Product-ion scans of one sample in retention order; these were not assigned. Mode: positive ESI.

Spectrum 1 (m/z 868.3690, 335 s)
ProductMz INTENSITY
118.0859 49
175.1077 163
355.0629 271
504.1560 144
868.3671 999

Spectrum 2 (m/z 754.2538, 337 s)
ProductMz INTENSITY
160.0423 396
162.0759 127
176.0700 118
261.0215 120
355.0633 999
577.2254 302

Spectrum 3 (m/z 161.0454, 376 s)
ProductMz INTENSITY
70.0652 41
87.0260 225
114.0371 999

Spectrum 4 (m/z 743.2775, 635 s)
ProductMz INTENSITY
116.0705 119
160.0426 908
176.0707 269
202.0320 49
217.0637 754
220.0421 289
335.1056 330
409.1791 999
743.2770 258

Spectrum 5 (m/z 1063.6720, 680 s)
ProductMz INTENSITY
104.1066 651
184.0729 999
502.3299 47
520.3395 668
526.3298 45
544.3392 589
1063.6708 856

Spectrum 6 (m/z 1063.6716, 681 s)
ProductMz INTENSITY
104.1066 737
184.0729 999
185.0763 52
502.3301 67
520.3397 871
526.3291 54
544.3398 781
1063.6708 976

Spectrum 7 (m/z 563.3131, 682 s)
ProductMz INTENSITY
104.1067 999
146.9815 165
507.2492 259
563.3132 390

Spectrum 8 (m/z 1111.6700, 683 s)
ProductMz INTENSITY
104.1067 772
184.0731 877
185.0765 51
526.3296 69
544.3400 999
545.3431 288
550.3300 62
568.3400 910
1111.6729 946

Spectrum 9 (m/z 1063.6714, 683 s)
ProductMz INTENSITY
104.1067 752
184.0730 999
502.3294 55
520.3397 727
526.3288 46
544.3398 619
1063.6714 898

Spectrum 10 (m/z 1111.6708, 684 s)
ProductMz INTENSITY
104.1067 711
105.1098 41
184.0731 799
185.0766 45
526.3298 68
544.3400 999
545.3435 296
550.3297 61
568.3400 905
569.3436 283
1111.6716 739

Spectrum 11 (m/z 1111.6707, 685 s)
ProductMz INTENSITY
104.1066 869
184.0729 966
185.0760 51
526.3295 68
544.3395 999
550.3293 61
568.3395 908
1111.6714 999

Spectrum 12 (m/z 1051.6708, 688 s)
ProductMz INTENSITY
104.1068 790
184.0731 999
490.3290 49
508.3396 555
544.3397 512
1051.6714 946

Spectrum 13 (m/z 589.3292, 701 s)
ProductMz INTENSITY
104.1067 999
146.9817 197
387.2887 52
533.2631 315
589.3279 377

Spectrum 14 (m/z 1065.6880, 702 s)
ProductMz INTENSITY
104.1068 738
184.0731 999
185.0763 52
478.3296 73
496.3398 975
552.3458 54
570.3556 720
1065.6876 921

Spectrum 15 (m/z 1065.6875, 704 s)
ProductMz INTENSITY
104.1067 757
184.0731 959
185.0764 48
478.3296 72
496.3398 999
552.3441 53
570.3555 697
1065.6870 946

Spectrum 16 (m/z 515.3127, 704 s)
ProductMz INTENSITY
104.1067 999
146.9817 207
184.0730 47
459.2484 413
515.3120 518

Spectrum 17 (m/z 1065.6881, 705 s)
ProductMz INTENSITY
104.1069 784
184.0733 999
478.3307 70
496.3404 975
552.3463 43
570.3561 708
1065.6886 986

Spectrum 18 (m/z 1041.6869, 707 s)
ProductMz INTENSITY
104.1066 766
184.0730 999
185.0764 51
478.3292 62
496.3395 844
528.3450 49
546.3552 634
1041.6869 885

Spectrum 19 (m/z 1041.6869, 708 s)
ProductMz INTENSITY
104.1067 779
184.0729 999
185.0767 50
478.3293 73
496.3395 928
528.3446 53
546.3553 751
1041.6866 927

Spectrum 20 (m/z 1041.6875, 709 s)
ProductMz INTENSITY
104.1067 736
184.0730 999
478.3295 61
496.3397 837
528.3458 47
546.3553 650
1041.6858 907

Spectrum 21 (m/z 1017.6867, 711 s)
ProductMz INTENSITY
104.1067 139
184.0730 999
185.0766 50
496.3400 219
522.3549 79
1017.6871 323

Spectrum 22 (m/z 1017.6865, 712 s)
ProductMz INTENSITY
104.1068 149
184.0729 999
185.0764 51
496.3394 220
522.3549 75
1017.6865 319

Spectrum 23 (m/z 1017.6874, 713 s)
ProductMz INTENSITY
104.1066 139
184.0729 999
185.0764 57
496.3396 191
522.3545 72
1017.6864 321

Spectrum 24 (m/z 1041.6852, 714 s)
ProductMz INTENSITY
104.1065 251
184.0730 999
496.3394 180
522.3553 70
546.3558 133
1041.6875 262

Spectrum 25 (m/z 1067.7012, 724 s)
ProductMz INTENSITY
104.1068 999
184.0732 739
485.2642 242
522.3563 554
544.3378 297
546.3552 441
1065.6869 304
1067.7040 754

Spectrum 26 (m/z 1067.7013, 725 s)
ProductMz INTENSITY
104.1068 999
184.0732 679
485.2638 234
522.3558 457
544.3378 305
546.3550 373
1065.6853 322
1067.7015 675

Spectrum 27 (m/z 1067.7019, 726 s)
ProductMz INTENSITY
104.1068 999
184.0730 677
485.2639 265
522.3554 455
544.3370 321
546.3549 380
1065.6820 362
1067.7007 667

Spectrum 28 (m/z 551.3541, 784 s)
ProductMz INTENSITY
86.0963 69
184.0729 999
551.3558 160

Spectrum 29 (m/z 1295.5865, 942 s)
ProductMz INTENSITY
637.3046 97
659.2867 999
660.2908 350
977.9381 146
1293.6027 72
1295.5850 610

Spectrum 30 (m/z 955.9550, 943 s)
ProductMz INTENSITY
581.2431 290
637.3057 999

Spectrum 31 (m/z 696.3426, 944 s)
ProductMz INTENSITY
147.1163 74
239.0465 54
337.0235 313
393.0859 446
469.1172 62
525.1801 310
581.2428 555
637.3047 999
659.2868 69

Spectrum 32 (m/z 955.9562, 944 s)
ProductMz INTENSITY
581.2435 291
637.3058 999

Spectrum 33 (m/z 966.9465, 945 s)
ProductMz INTENSITY
581.2435 341
637.3060 999
654.3300 53
659.2879 754
966.9462 753

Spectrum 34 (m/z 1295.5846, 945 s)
ProductMz INTENSITY
637.3057 121
659.2876 999
660.2911 326
975.4570 49
977.9352 154
1293.6005 75
1295.5835 588

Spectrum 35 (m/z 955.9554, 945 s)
ProductMz INTENSITY
581.2441 319
637.3062 999

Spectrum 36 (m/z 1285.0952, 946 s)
ProductMz INTENSITY
581.2450 101
637.3054 999
659.2881 581
966.4427 121
1273.6050 415
1285.0967 194

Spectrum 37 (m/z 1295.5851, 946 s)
ProductMz INTENSITY
637.3059 120
659.2878 999
660.2905 341
977.9381 155
1293.6049 66
1295.5850 613

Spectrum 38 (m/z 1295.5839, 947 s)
ProductMz INTENSITY
637.3064 103
659.2871 999
660.2905 339
975.4609 41
977.9385 188
1293.6066 74
1295.5858 596

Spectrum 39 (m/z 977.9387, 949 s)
ProductMz INTENSITY
637.3050 112
659.2871 999
660.2902 344
975.4606 46
977.9384 816

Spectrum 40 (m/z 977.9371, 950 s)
ProductMz INTENSITY
637.3060 91
659.2867 999
660.2904 355
977.9377 755

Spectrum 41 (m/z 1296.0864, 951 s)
ProductMz INTENSITY
637.3055 54
659.2877 999
660.2907 353
661.2943 73
977.9373 116

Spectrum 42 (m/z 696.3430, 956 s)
ProductMz INTENSITY
147.1163 55
239.0460 48
337.0236 229
393.0856 379
525.1813 192
581.2421 419
637.3040 999
659.2852 371

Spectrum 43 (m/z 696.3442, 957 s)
ProductMz INTENSITY
147.1169 60
393.0865 280
525.1800 220
581.2424 402
637.3049 999
659.2865 468

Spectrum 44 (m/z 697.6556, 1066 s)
ProductMz INTENSITY
184.0730 999
360.3232 232

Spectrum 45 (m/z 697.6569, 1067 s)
ProductMz INTENSITY
86.0962 40
184.0728 999
360.3232 167

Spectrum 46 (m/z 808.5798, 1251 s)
ProductMz INTENSITY
86.0961 76
184.0729 999
806.5648 53
808.5819 198

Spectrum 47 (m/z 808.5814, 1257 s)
ProductMz INTENSITY
184.0729 999
806.5676 51
808.5803 215

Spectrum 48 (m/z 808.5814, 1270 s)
ProductMz INTENSITY
86.0964 62
184.0733 999
806.5655 53
808.5809 244

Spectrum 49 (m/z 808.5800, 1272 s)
ProductMz INTENSITY
86.0968 93
184.0735 999
806.5712 55
808.5836 184

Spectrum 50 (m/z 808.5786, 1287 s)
ProductMz INTENSITY
86.0958 73
184.0733 999
806.5632 51
808.5808 230

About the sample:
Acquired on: impact II
Run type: blank
Title: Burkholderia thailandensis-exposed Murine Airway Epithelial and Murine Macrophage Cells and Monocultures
